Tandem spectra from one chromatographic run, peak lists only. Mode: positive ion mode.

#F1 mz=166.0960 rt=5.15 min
166.0977 : 100,
147.0971 : 5,
143.9993 : 20,
141.0648 : 6,
125.0894 : 10,
124.0864 : 57,
109.0795 : 7,
84.9603 : 37,
83.0628 : 8,
80.9461 : 7

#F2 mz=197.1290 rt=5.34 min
197.1255 : 100,
182.0810 : 6,
168.1664 : 7,
141.1414 : 9,
139.0575 : 8,
131.9452 : 10,
125.0659 : 6,
124.1127 : 5,
98.0383 : 9,
80.9425 : 5

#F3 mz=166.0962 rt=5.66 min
166.0972 : 100,
148.0874 : 9,
138.0996 : 10,
131.0451 : 13,
124.0871 : 95,
124.0583 : 6,
120.0798 : 33,
107.0566 : 12,
84.9614 : 33,
84.0448 : 25

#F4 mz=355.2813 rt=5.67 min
355.2824 : 100,
331.3062 : 10,
329.8997 : 5,
299.0447 : 5,
278.9335 : 7,
271.1032 : 6,
246.9211 : 5,
239.0294 : 7,
230.1374 : 14,
95.0156 : 5

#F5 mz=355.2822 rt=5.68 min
355.2843 : 100,
332.1201 : 8,
326.1717 : 9,
320.9376 : 9,
320.0729 : 9,
311.8417 : 9,
275.9957 : 7,
233.0507 : 12,
230.1447 : 10,
200.0064 : 7

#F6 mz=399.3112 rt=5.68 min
399.3071 : 100,
381.3300 : 4,
298.9506 : 10,
271.1470 : 6,
244.9027 : 5,
241.9502 : 5,
211.1407 : 8,
211.0190 : 6,
135.9736 : 5,
80.9452 : 4

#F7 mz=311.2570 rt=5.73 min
311.2541 : 100,
295.1207 : 8,
282.9976 : 10,
266.1188 : 7,
249.0861 : 10,
223.1203 : 8,
214.8743 : 8,
207.0158 : 7,
170.1913 : 7,
170.1088 : 7

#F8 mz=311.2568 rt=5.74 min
311.2545 : 100,
293.9499 : 4,
251.0773 : 5,
237.0278 : 3,
236.9570 : 5,
213.0127 : 5,
212.9009 : 4,
114.9502 : 3,
91.0544 : 4,
80.9445 : 9

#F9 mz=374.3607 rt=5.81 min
327.3398 : 30,
326.3452 : 100,
272.0052 : 25,
220.9357 : 25,
197.0898 : 23,
171.1559 : 35,
122.0788 : 25,
118.0808 : 29,
88.0719 : 53,
80.9484 : 48

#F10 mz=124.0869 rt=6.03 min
124.0871 : 100,
83.0601 : 2

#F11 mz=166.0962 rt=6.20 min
166.0961 : 100,
149.9452 : 6,
149.0814 : 13,
140.0380 : 6,
126.0580 : 7,
125.0858 : 18,
124.0873 : 41,
120.0840 : 17,
107.0582 : 5,
84.0419 : 7

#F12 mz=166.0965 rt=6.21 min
166.0970 : 100,
150.0642 : 6,
143.0584 : 6,
137.0852 : 9,
124.0854 : 68,
121.0848 : 7,
120.0790 : 22,
109.0734 : 8,
108.0570 : 8,
107.0579 : 7

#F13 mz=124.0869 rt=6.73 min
124.0860 : 100,
83.0634 : 6

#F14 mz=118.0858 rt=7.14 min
118.0846 : 100,
100.1081 : 7,
95.0339 : 13

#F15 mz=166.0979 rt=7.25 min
166.0998 : 72,
149.0245 : 9,
124.0855 : 100,
120.0835 : 20,
109.0716 : 4,
107.0573 : 11,
84.0429 : 12,
83.0536 : 6,
80.9300 : 4,
79.0534 : 6

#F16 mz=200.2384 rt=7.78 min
200.2407 : 100,
187.9545 : 9,
162.9562 : 4,
155.9741 : 9,
153.9536 : 10,
149.9838 : 12,
132.9814 : 5,
82.9457 : 7,
80.9468 : 6

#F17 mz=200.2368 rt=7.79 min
179.9627 : 46,
169.9540 : 57,
159.9367 : 81,
153.9599 : 49,
141.0755 : 54,
135.0533 : 59,
124.9477 : 51,
114.9478 : 68,
100.0720 : 68,
82.9481 : 100

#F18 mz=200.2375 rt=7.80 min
200.2394 : 100,
145.0663 : 12,
82.9436 : 19,
80.9456 : 11

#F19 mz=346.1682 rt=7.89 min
346.1667 : 100,
294.1291 : 12,
211.1454 : 13,
169.0008 : 29,
167.9929 : 90,
123.1028 : 26,
121.1043 : 16,
109.1037 : 37,
95.0872 : 14,
81.0711 : 13

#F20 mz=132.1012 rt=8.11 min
132.0994 : 20,
110.0161 : 11,
97.0138 : 12,
88.0025 : 8,
86.0963 : 100

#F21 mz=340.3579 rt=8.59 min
340.3585 : 100,
338.3411 : 16,
258.8875 : 11,
242.8640 : 11,
227.0946 : 11,
226.0647 : 11,
210.1994 : 16,
165.0133 : 11,
105.0377 : 13,
85.0967 : 12

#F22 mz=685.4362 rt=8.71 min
685.4422 : 100,
665.4539 : 5,
662.0789 : 5,
609.3842 : 5,
342.7696 : 6,
327.0726 : 4,
184.8904 : 4,
148.0808 : 4,
119.0150 : 4,
80.9477 : 5

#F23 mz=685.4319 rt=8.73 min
685.4359 : 100,
665.4536 : 4,
664.5063 : 4,
602.8282 : 4,
447.2691 : 4,
347.1515 : 4,
305.2160 : 3,
244.1810 : 7,
190.9057 : 4,
117.0893 : 4

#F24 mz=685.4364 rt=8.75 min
685.4360 : 100,
675.4510 : 5,
624.4981 : 4,
526.1121 : 4,
350.8402 : 4,
224.1710 : 4,
190.8963 : 5,
156.0986 : 5,
140.9718 : 5,
115.0746 : 6

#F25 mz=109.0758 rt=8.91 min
109.0762 : 100,
108.0660 : 7

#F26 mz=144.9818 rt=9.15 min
144.9837 : 54,
123.9641 : 45,
122.9708 : 7,
121.9654 : 100

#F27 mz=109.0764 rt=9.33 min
109.0767 : 100,
83.0607 : 4

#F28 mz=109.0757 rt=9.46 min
109.0752 : 100,
97.0105 : 9

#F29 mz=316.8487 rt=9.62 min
263.1195 : 14,
257.1110 : 16,
255.2712 : 19,
252.1149 : 31,
231.9930 : 18,
138.9116 : 13,
134.0998 : 14,
90.9744 : 20,
82.9487 : 15,
80.9468 : 100

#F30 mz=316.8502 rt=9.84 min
315.2065 : 13,
252.1126 : 22,
231.0938 : 13,
211.0342 : 11,
191.9013 : 12,
148.9327 : 11,
92.0024 : 11,
90.9775 : 23,
82.9437 : 19,
80.9475 : 100

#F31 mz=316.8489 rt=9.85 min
315.1859 : 9,
315.1509 : 8,
278.1460 : 8,
252.1120 : 9,
235.1262 : 8,
185.1662 : 8,
162.9902 : 8,
148.9318 : 8,
82.9461 : 11,
80.9477 : 100

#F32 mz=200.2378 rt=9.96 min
200.2398 : 100,
186.0809 : 12,
162.1098 : 10,
161.1264 : 17,
157.9214 : 12,
145.9512 : 16,
130.9434 : 13,
130.0686 : 16,
119.0568 : 11,
85.1027 : 15

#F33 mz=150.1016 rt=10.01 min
150.1033 : 100,
134.0790 : 8,
133.0768 : 10,
128.0214 : 5,
123.0942 : 5,
111.0850 : 5,
110.0633 : 5,
109.0766 : 9,
108.0746 : 5,
83.0570 : 5

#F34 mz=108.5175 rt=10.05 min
106.0143 : 10,
105.0122 : 9,
99.9425 : 7,
98.0302 : 5,
98.0131 : 28,
97.0096 : 23,
96.0092 : 77,
95.0132 : 5,
88.0038 : 13,
87.0038 : 100

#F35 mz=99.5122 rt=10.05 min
98.0069 : 20,
97.0099 : 100,
96.0091 : 13,
90.9472 : 7,
88.0049 : 35,
87.0049 : 17,
78.9979 : 8

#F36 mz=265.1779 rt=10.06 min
220.9046 : 13,
208.1208 : 11,
207.1257 : 58,
206.1403 : 100,
166.0928 : 11,
165.1145 : 48,
156.8937 : 10,
148.0871 : 58,
124.0858 : 17,
83.0595 : 18

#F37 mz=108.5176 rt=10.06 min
105.0135 : 10,
98.0128 : 3,
97.0091 : 6,
96.0091 : 62,
95.0103 : 6,
87.0041 : 100,
86.0052 : 8,
77.9983 : 7

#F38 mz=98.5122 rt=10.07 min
97.0093 : 64,
96.0089 : 100,
93.0015 : 5,
90.9465 : 8,
88.0063 : 36,
87.0039 : 96,
83.9986 : 5,
77.9986 : 23,
74.9365 : 6

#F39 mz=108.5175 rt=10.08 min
105.0149 : 4,
96.0092 : 72,
95.0110 : 7,
87.0036 : 100,
86.0059 : 7,
77.9991 : 10

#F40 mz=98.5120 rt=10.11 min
97.0092 : 5,
96.0094 : 81,
90.9481 : 3,
87.0041 : 100,
86.0072 : 5,
77.9985 : 6

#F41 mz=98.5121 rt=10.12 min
96.0093 : 93,
90.9477 : 6,
87.0042 : 100,
86.0072 : 6,
77.9986 : 7

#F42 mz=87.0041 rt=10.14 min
87.0041 : 100,
84.5008 : 77

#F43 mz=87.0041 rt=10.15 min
85.0076 : 85,
78.0013 : 100,
77.0011 : 65

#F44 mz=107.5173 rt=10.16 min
104.0211 : 6,
96.0099 : 39,
95.9920 : 8,
95.0108 : 88,
93.0186 : 10,
90.9483 : 4,
87.0040 : 36,
86.0061 : 100,
77.9983 : 14,
77.0008 : 11

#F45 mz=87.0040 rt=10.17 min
87.0038 : 100,
82.9980 : 82,
77.0045 : 30

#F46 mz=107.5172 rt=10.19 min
105.0148 : 7,
104.0152 : 6,
101.9388 : 5,
96.0105 : 32,
95.0111 : 49,
94.8607 : 8,
93.0175 : 5,
88.9223 : 5,
87.0035 : 48,
86.0066 : 100

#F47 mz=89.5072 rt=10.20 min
87.0042 : 100,
86.0078 : 3,
77.9991 : 6

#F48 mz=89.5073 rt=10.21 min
87.0041 : 100,
86.0043 : 3,
77.9985 : 7

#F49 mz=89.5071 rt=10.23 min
87.0042 : 100,
86.0064 : 5,
77.9986 : 8

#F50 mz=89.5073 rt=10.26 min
88.0063 : 3,
87.0034 : 100,
86.0060 : 8,
77.9985 : 9

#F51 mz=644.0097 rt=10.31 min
644.0015 : 100,
553.6804 : 12,
552.3097 : 15,
547.7572 : 14,
541.3369 : 12,
512.8821 : 13,
502.7332 : 14,
490.8136 : 12,
490.0525 : 19,
412.7568 : 18

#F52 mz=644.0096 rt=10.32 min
644.0062 : 100,
579.1244 : 10,
563.6395 : 12,
544.4405 : 10,
543.1057 : 11,
509.8452 : 11,
440.6640 : 11,
404.8933 : 11,
328.9253 : 12,
307.7467 : 12

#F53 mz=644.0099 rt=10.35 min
644.0116 : 100,
602.0217 : 8,
542.3514 : 9,
542.0485 : 8,
482.2967 : 8,
455.3431 : 9,
451.3049 : 8,
447.2908 : 8,
418.3685 : 8,
211.1505 : 8

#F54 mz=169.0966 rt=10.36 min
169.0990 : 100,
162.9664 : 19,
155.9921 : 18,
152.9670 : 15,
148.0422 : 16,
148.0213 : 26,
145.0404 : 15,
141.1098 : 20,
125.9600 : 23,
84.9602 : 33

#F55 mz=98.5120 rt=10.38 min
96.0098 : 48,
90.9876 : 5,
90.9506 : 8,
88.0034 : 4,
87.0039 : 100,
77.9990 : 5

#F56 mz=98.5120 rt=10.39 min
96.0100 : 97,
90.9432 : 9,
88.0079 : 5,
87.0044 : 100

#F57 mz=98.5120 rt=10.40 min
96.0093 : 100,
95.0128 : 5,
90.9477 : 10,
87.0042 : 93

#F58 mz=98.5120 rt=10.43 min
97.0111 : 14,
96.0090 : 100,
90.9461 : 5,
88.0064 : 14,
87.0046 : 77,
86.9868 : 20,
86.0042 : 21

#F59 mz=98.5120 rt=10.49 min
96.0102 : 51,
88.0234 : 10,
87.0046 : 100

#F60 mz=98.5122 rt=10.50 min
96.0093 : 63,
95.0135 : 12,
90.9486 : 25,
89.0183 : 17,
88.9720 : 5,
87.0045 : 100,
86.0057 : 14,
82.9972 : 13

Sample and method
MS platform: maXis 4G
Run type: blank
Method: direct injection, maXis 4G
Title: AMG Bloom Attack untreated supernatant
Accession: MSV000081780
